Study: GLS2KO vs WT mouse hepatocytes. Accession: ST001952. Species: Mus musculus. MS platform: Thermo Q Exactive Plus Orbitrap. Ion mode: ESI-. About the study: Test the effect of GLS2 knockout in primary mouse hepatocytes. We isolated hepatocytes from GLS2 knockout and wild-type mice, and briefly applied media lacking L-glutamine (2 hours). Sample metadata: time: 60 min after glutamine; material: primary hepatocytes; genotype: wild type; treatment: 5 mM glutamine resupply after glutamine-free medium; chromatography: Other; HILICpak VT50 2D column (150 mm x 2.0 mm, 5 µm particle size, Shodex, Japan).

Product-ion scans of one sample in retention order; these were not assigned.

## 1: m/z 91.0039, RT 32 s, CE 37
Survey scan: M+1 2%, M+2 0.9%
<mz>62.261 70.565 72.090</mz>
<intensity>429 393 999</intensity>

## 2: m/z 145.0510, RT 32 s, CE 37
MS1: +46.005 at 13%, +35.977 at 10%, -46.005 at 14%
<mz>54.236 61.943 68.304 74.688 118.044</mz>
<intensity>880 910 837 812 999</intensity>

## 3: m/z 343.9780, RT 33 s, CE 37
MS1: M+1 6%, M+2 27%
<mz>72.641 77.754 83.466 98.089 98.949 265.986</mz>
<intensity>105 56 57 64 999 62</intensity>

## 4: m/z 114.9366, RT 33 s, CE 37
<mz>58.703 70.271 70.807 71.970 86.232 106.721 114.937</mz>
<intensity>34 33 29 73 36 35 999</intensity>

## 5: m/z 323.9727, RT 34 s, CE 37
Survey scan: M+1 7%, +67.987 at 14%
<mz>72.105 102.056 126.905 148.832 165.890 221.280 251.951 314.069</mz>
<intensity>44 33 999 21 40 23 95 25</intensity>

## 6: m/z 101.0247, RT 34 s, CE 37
<mz>84.951</mz>
<intensity>999</intensity>

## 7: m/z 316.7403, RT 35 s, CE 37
<mz>77.267 126.905 148.820 316.741</mz>
<intensity>37 251 41 999</intensity>

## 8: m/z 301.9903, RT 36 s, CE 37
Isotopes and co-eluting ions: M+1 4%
<mz>66.979 71.651 110.713 126.905 173.105</mz>
<intensity>49 228 44 999 40</intensity>

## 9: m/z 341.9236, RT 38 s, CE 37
<mz>65.881 67.536 68.539 72.371 72.374 84.644 124.562 126.905 263.311 298.498</mz>
<intensity>43 45 42 62 60 44 38 999 44 42</intensity>

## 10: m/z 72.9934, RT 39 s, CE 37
<mz>68.955 72.993</mz>
<intensity>213 999</intensity>

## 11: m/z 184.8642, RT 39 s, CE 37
<mz>64.037 126.906 146.081 184.865</mz>
<intensity>31 999 31 411</intensity>

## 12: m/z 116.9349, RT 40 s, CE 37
<mz>51.253 53.291 70.816 73.030 95.004 95.763 116.935</mz>
<intensity>78 68 483 399 74 74 999</intensity>

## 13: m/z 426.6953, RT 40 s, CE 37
<mz>51.327 111.441 126.905 137.965 164.240 276.800</mz>
<intensity>46 36 498 38 39 999</intensity>

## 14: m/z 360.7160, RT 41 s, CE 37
<mz>71.933 126.905 229.156 360.716</mz>
<intensity>56 999 65 687</intensity>

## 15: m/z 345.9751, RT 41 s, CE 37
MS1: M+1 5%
<mz>53.588 56.812 65.676 72.505 88.688 100.946 123.327 128.113 306.608</mz>
<intensity>195 234 219 296 177 999 183 195 194</intensity>

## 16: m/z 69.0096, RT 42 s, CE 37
<mz>62.373 62.404 69.010</mz>
<intensity>475 502 999</intensity>

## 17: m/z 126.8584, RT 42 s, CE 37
<mz>126.905 127.050</mz>
<intensity>999 8</intensity>

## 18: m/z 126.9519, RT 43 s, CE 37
<mz>126.905</mz>
<intensity>999</intensity>

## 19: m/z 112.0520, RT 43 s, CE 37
<mz>87.179 94.440 103.918 112.052</mz>
<intensity>116 109 133 999</intensity>

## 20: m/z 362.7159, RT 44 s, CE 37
<mz>64.956 73.065 126.905 183.234 260.309 362.717</mz>
<intensity>87 138 704 131 107 999</intensity>

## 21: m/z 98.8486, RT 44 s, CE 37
<mz>82.954</mz>
<intensity>999</intensity>

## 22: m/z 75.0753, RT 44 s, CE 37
<mz>72.993 75.075</mz>
<intensity>999 161</intensity>

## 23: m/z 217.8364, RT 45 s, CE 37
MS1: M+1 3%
<mz>57.817 71.224 71.227 79.822 107.296 123.546 126.905 139.958 181.729 182.550 217.836</mz>
<intensity>47 196 62 45 53 51 505 50 44 42 999</intensity>

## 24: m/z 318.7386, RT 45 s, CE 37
<mz>123.959 126.905 259.923 318.738</mz>
<intensity>57 279 65 999</intensity>

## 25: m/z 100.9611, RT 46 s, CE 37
<mz>84.951</mz>
<intensity>999</intensity>

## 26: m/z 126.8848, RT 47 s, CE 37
<mz>126.905 127.051</mz>
<intensity>999 6</intensity>

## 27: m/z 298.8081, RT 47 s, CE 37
<mz>72.012 75.091 126.906 248.236 256.014</mz>
<intensity>999 361 986 423 381</intensity>

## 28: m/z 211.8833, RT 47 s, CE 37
<mz>54.320 56.337 56.999 60.443 126.905 211.884</mz>
<intensity>39 42 39 38 999 104</intensity>

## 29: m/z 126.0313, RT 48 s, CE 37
<mz>56.727</mz>
<intensity>999</intensity>

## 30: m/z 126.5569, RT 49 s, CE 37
<mz>126.905</mz>
<intensity>999</intensity>
